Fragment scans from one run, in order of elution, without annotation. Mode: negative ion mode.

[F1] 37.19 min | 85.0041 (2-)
51.4356 1
53.9967 2
57.9929 13
65.1141 2
69.7719 1
85.0042 100
90.4413 1
91.6323 2
94.3695 2
95.8601 1
97.1599 1
99.8969 2
101.4593 1
102.2622 1

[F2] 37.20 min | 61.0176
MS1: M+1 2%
60.9881 10
60.9926 4
61.0176 100

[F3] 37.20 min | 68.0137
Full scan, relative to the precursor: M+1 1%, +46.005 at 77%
50.0029 58
68.0137 100

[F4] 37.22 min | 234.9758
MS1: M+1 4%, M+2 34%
59.0133 100
131.9728 9
175.9627 6

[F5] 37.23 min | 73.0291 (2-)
55.1139 1
55.3635 1
56.7137 1
57.4649 1
59.8433 1
63.2542 1
63.7149 1
70.3458 1
73.0291 100

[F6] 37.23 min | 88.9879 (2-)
59.0133 100
60.9926 48
71.8108 5
80.8304 4
80.8357 5
81.4982 5
88.9879 32

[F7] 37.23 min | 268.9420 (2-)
164.9314 50
166.9106 100
182.9420 12
184.9212 33
208.9211 77
226.9317 96

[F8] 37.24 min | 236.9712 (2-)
59.0133 100
133.9682 9
177.9582 7
194.9817 13

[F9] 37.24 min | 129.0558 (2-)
57.0340 25
59.0133 46
73.0291 7
83.0499 9
85.0293 9
85.0657 21
87.0634 4
88.3140 4
91.3882 4
111.0451 28
116.5414 4
125.3342 4
129.0559 100
132.0818 4

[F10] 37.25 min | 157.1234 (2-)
54.2883 2
54.7769 2
59.0132 8
66.3794 2
69.0342 2
75.0083 9
97.0658 11
99.0091 2
113.0608 4
113.0973 7
114.9885 3
139.0766 10
147.8013 2
157.1235 100

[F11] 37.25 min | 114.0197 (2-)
51.8455 4
52.0186 5
72.0087 7
72.9927 19
96.0090 100
114.0197 24

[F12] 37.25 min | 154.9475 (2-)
59.0132 8
83.0500 2
100.2353 1
111.0450 2
111.0815 2
113.0609 2
128.1091 1
132.8009 1
137.0607 2
142.6260 2
154.9475 100
161.0354 2
172.9581 2
172.9835 1

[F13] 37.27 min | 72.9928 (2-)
53.5128 1
55.4700 1
55.5651 1
56.8290 1
57.0388 1
72.9928 100
75.3519 1
87.1908 1

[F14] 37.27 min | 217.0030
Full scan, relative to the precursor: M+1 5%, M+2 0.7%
59.0133 100
174.9927 40
217.0034 7

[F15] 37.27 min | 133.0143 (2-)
71.0135 41
72.9928 8
89.0243 8
115.0038 100
133.0144 38

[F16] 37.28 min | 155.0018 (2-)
52.8215 20
52.8920 19
53.1524 20
54.2041 21
59.0133 100
59.9023 23
63.3063 21
65.7435 21
68.6495 24
91.9790 24
97.3605 23
113.0610 44
122.4767 25
172.9581 66

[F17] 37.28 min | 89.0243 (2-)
51.1025 2
59.0133 54
60.9926 44
65.3096 3
72.6885 3
76.9889 3
78.6216 3
89.0243 100
99.4696 3

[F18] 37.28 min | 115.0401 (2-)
59.0133 28
71.0134 21
71.0498 100
97.0295 12
115.0401 67

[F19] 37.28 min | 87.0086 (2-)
51.7485 9
53.1246 11
61.8904 10
62.1838 11
62.8773 10
65.5621 11
78.4750 11
87.0086 100
95.4836 14
95.4931 12

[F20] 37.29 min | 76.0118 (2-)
52.7112 2
53.4291 3
55.5611 2
61.1163 2
73.9962 5
76.0118 100
80.4259 3
86.2267 3
86.7260 3
90.1211 2
91.6332 3

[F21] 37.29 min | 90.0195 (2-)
51.6444 19
53.3575 18
53.4771 21
55.8023 22
59.7413 20
59.9434 19
62.2812 21
62.7593 19
63.7327 21
67.5893 22
90.0196 100
93.3159 19
107.0704 23

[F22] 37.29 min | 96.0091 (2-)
52.0186 35
52.3630 5
56.5225 5
68.0136 8
70.1449 5
71.0779 6
71.2523 5
75.7087 5
77.9693 40
81.8546 6
91.3425 6
96.0091 100
101.8825 6
103.3292 6

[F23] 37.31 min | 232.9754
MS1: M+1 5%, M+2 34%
59.0133 100
188.9858 7

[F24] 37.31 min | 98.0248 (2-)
53.8554 1
56.6651 1
62.6373 1
65.1125 1
65.8556 1
70.0294 1
75.1835 1
91.6329 1
95.6242 1
96.0111 1
98.0248 100
111.2122 1
112.6861 1
115.8639 1

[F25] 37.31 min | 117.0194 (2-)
73.0291 100
99.0088 9
117.0194 27

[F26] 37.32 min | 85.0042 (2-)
54.5645 1
56.5715 1
57.9928 10
71.5698 1
74.7387 1
74.8455 1
76.6639 1
85.0042 100
91.6334 1

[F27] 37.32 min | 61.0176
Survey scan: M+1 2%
60.9881 9
60.9926 5
61.0176 100

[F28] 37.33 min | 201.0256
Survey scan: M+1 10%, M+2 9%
59.0133 100
125.0972 22
157.0358 6
201.0258 6

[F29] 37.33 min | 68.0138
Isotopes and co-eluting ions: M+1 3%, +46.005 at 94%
50.0030 59
65.9980 4
68.0138 100

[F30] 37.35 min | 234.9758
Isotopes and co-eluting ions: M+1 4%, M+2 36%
59.0133 100
131.9727 9
175.9626 9

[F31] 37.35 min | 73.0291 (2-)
54.3826 1
57.8487 1
64.7037 1
73.0292 100
74.5771 1
79.7139 1
79.9489 1

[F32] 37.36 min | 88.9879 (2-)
59.0133 100
60.9926 52
70.3778 4
77.8576 5
88.9878 28

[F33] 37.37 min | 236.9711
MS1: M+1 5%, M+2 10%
59.0133 100
133.9682 8
176.9713 7
177.9582 6
194.9819 22

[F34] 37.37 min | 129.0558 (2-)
57.0339 21
59.0133 59
71.0135 4
73.0292 4
83.0500 15
85.0292 9
85.0657 25
87.2226 4
96.7997 4
105.0867 3
106.3055 4
108.5321 4
111.0451 32
129.0558 100

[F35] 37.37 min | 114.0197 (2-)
52.0186 12
72.0088 12
72.9928 11
83.3273 5
91.9158 5
96.0092 100
100.4685 5
106.9351 5
107.3745 5
110.7308 5
114.0197 49
121.3122 5
125.3503 6
127.0391 5

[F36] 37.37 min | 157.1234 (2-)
57.4196 1
59.0132 3
75.0084 6
79.6549 2
97.0659 9
113.0610 3
113.0973 9
116.8886 2
135.3017 1
139.0766 6
153.0065 2
153.7514 2
157.1235 100
169.8485 2

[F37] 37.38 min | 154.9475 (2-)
59.0132 6
66.5827 2
70.7200 1
72.9928 2
83.0500 1
95.0502 2
96.9603 1
107.2045 2
111.0817 2
113.0607 2
122.2808 2
139.2728 1
154.9476 100
172.9583 2

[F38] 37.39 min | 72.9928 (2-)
50.4473 1
50.8901 1
52.8141 1
54.4482 1
55.1448 1
57.5811 1
60.0629 1
72.9928 100

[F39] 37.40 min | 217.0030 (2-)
59.0133 100
174.9927 39
217.0032 8

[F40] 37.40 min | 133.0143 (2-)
71.0135 43
72.9927 10
89.0243 8
115.0037 100
133.0143 41

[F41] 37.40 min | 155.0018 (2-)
59.0132 95
72.9926 56
111.0451 50
112.6509 49
119.8497 49
123.4045 54
124.4363 61
130.6613 54
132.5404 57
137.0611 60
140.0171 52
145.3377 54
158.7274 54
172.9580 100

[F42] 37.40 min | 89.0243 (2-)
51.9084 3
52.2159 2
56.2297 3
59.0133 58
59.0872 3
60.9926 43
63.4284 3
64.4299 3
65.4314 3
69.0268 3
77.6931 3
89.0243 100
96.9146 3
109.1669 4

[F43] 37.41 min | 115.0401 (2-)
59.0132 17
71.0134 17
71.0498 100
73.0403 4
97.0295 15
115.0401 61

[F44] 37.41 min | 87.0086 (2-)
51.0017 9
53.2983 9
61.9577 10
87.0086 100
91.6339 11
93.4463 10
96.7677 11
97.1553 11

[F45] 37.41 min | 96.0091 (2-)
52.0186 14
52.8956 7
60.2511 6
60.4040 6
68.0138 7
68.5672 6
77.9692 38
82.2652 8
96.0091 100
105.0007 7

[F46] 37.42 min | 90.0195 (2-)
56.6372 21
57.7052 20
69.7799 20
72.8871 20
73.0853 20
73.0874 22
74.9415 22
77.1471 23
80.5550 24
90.0195 100
92.2920 23
100.2991 22
102.6262 21
108.6399 23

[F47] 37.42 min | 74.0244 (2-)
55.1053 4
57.9929 65
67.1306 4
71.1990 4
74.0244 100
89.2372 5

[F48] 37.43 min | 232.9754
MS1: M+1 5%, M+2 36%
59.0133 100
188.9858 6

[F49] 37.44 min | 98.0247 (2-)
52.9804 1
61.1520 1
71.0135 1
71.4063 1
72.0300 1
72.2026 1
76.3377 1
80.8931 1
89.6217 1
90.1111 1
91.6325 1
98.0248 100
111.5456 1
119.2924 1

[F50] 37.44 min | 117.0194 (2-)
73.0291 100
99.0088 10
117.0194 28

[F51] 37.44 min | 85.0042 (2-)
50.4077 1
51.1899 1
52.6781 1
56.3355 1
56.4501 1
57.9929 10
58.8778 1
60.9830 1
64.6570 1
67.6068 1
71.5438 1
73.6199 1
85.0042 100
91.6331 3

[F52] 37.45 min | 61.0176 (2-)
60.9881 10
60.9926 5
61.0176 100

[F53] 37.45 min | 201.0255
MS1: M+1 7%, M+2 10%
59.0133 100
125.0972 25
157.0357 7
159.0152 5
201.0259 6

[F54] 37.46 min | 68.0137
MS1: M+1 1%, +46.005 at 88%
50.0029 54
65.9980 3
68.0138 100

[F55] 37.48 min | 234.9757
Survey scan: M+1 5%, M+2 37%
59.0133 100
131.9728 10
175.9626 7

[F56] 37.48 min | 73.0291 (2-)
57.4019 1
61.4028 1
66.8569 1
73.0291 100
84.6213 1
86.4120 1

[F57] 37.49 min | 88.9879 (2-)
59.0133 100
60.6289 4
60.9926 52
66.0725 4
67.3272 5
71.0135 6
71.5146 5
74.1583 5
84.8943 5
88.9879 39
90.9762 5
91.6327 5
95.5910 4
107.5728 4

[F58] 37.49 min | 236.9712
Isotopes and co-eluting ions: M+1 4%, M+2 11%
59.0133 100
133.9685 10
177.9582 6
194.9819 18

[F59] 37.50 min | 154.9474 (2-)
59.0133 5
60.6918 1
72.9927 2
83.3889 1
91.6336 2
111.0452 2
111.0813 2
113.0611 2
116.8206 1
125.5034 2
138.7169 2
154.9475 100
163.2043 1
172.9581 2

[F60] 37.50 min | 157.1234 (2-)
57.0340 2
59.0132 6
69.4844 1
73.2120 2
75.0083 7
97.0658 8
104.2487 1
106.2859 2
113.0607 3
113.0973 9
114.9887 2
135.7414 1
139.0767 6
157.1235 100

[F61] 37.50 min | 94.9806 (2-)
76.9697 100
94.9806 50

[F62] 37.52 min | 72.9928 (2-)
53.2427 1
53.6890 1
56.3076 1
59.2503 1
59.9632 1
61.3011 1
65.4797 1
66.7179 1
72.9927 100
76.4255 1
79.1816 1
80.3536 1

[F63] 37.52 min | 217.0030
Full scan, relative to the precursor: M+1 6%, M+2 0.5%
59.0133 100
174.9926 41
217.0034 7

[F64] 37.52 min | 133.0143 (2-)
71.0134 42
72.9927 10
89.0243 6
115.0037 100
133.0144 45

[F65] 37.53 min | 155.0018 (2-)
53.7267 15
56.9887 14
59.0132 37
72.5577 15
99.9001 16
107.5669 23
108.3910 17
111.0449 21
111.0814 22
113.0610 18
115.8501 16
127.3154 19
144.1479 19
172.9579 100

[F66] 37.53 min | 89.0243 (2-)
52.8160 2
59.0133 57
60.9926 34
65.8436 2
67.2150 3
69.7487 3
69.9605 3
74.9242 2
83.0056 3
89.0243 100
91.8675 3
92.2100 3
100.7670 4
102.5322 4

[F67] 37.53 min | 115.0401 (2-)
59.0133 23
71.0134 19
71.0499 100
97.0294 11
115.0401 45

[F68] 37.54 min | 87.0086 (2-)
53.9995 9
54.1584 9
54.5443 9
56.6078 10
62.5465 9
69.2396 10
69.2946 9
87.0085 100

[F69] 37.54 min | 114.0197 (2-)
52.0186 7
72.0087 9
72.9927 20
73.2697 5
77.6006 4
81.1342 5
82.1359 4
86.0383 4
91.6344 5
96.0091 100
97.2312 4
114.0195 35
127.3857 4
130.6849 5

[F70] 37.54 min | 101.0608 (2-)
54.8208 2
55.5030 2
56.4897 2
57.0341 31
65.1337 2
68.9653 2
68.9978 12
84.2989 2
85.5345 2
88.8202 2
91.6316 3
101.0608 100
112.8172 3
119.5937 3

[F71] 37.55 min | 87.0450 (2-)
51.9391 4
57.7298 5
60.5296 4
69.9676 4
70.1006 5
75.4352 4
83.1219 4
87.0450 100
104.1358 5

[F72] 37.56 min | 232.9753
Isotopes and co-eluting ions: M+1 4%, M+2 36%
59.0133 100
188.9857 6

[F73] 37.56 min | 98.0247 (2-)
51.0441 1
51.7869 1
52.1014 1
53.0500 1
56.2370 1
60.2084 1
62.1340 1
63.3708 1
69.7938 1
69.9488 1
78.3661 1
85.4300 1
98.0247 100

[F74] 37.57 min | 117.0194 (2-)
73.0291 100
99.0088 10
117.0194 26

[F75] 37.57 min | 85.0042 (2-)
50.8869 1
51.3270 1
52.9685 1
57.9929 8
63.9742 1
69.6337 1
70.9061 1
74.9768 1
85.0042 100
97.6261 1

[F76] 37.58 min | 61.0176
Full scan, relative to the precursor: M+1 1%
60.9881 10
60.9926 5
61.0176 100

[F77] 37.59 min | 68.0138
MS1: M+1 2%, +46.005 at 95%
50.0030 56
65.9981 3
68.0137 100

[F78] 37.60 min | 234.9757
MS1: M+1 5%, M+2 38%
59.0133 100
131.9728 9
175.9626 7

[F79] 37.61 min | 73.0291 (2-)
67.2083 1
73.0291 100

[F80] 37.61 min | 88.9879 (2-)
50.9586 4
59.0133 100
60.9926 55
62.4887 4
78.9731 4
88.9879 37
91.6322 5
106.7935 4

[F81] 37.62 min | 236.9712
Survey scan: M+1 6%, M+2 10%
59.0133 100
133.9682 11
177.9580 5
194.9817 15

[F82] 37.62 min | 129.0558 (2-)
57.0340 24
57.1884 4
59.0133 62
67.4364 4
80.1661 4
83.0501 17
85.0293 6
85.0657 31
93.4741 4
110.2868 4
111.0452 42
129.0559 100
133.3100 4
136.8345 4

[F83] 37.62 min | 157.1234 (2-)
57.0339 2
59.0133 4
69.0341 2
75.0085 6
82.1662 2
83.0499 2
85.0657 2
97.0659 10
113.0610 3
113.0971 7
114.9887 4
139.0766 11
157.1235 100
164.3402 2

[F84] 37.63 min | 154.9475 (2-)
51.5079 1
58.7977 1
63.1848 1
72.9927 2
85.0092 1
92.1505 1
111.0815 2
112.4494 2
113.8204 1
119.5468 1
136.9369 2
148.8868 2
154.9476 100
172.9583 4

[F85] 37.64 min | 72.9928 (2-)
50.8548 1
55.9293 1
56.5168 1
58.9704 1
62.7717 1
62.9271 1
63.6953 1
66.6051 1
72.9927 100
77.6642 1
80.2395 1

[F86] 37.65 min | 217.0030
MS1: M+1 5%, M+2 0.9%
59.0133 100
174.9926 44
217.0033 7

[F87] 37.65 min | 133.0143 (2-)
71.0135 41
72.9927 10
89.0243 7
115.0037 100
133.0144 43

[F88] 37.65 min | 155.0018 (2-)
55.2120 15
59.0132 79
61.8231 15
64.2793 18
72.9927 31
79.8180 17
79.9882 17
90.5254 18
95.0503 21
101.9043 18
125.0754 22
125.7086 21
140.4747 20
172.9579 100

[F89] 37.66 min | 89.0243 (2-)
59.0133 69
60.9926 38
68.2078 3
89.0243 100
97.3817 3

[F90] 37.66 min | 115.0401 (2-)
59.0133 18
71.0134 13
71.0498 100
73.0404 5
97.0295 14
115.0401 48

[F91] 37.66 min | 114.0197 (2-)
52.0186 6
72.0087 13
72.9927 22
96.0091 100
114.0196 30

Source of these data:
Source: Mus musculus
Instrument: Thermo Exactive Plus Orbitrap
This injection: treatment: medium control (no LPS, complete medium); time: 9 h; material: bone marrow-derived macrophages; genotype: wild type; method: HILIC, negative mode; chromatography: HILIC; XBridge BEH Amide (150 x 2.1mm, 2.5um)
Study: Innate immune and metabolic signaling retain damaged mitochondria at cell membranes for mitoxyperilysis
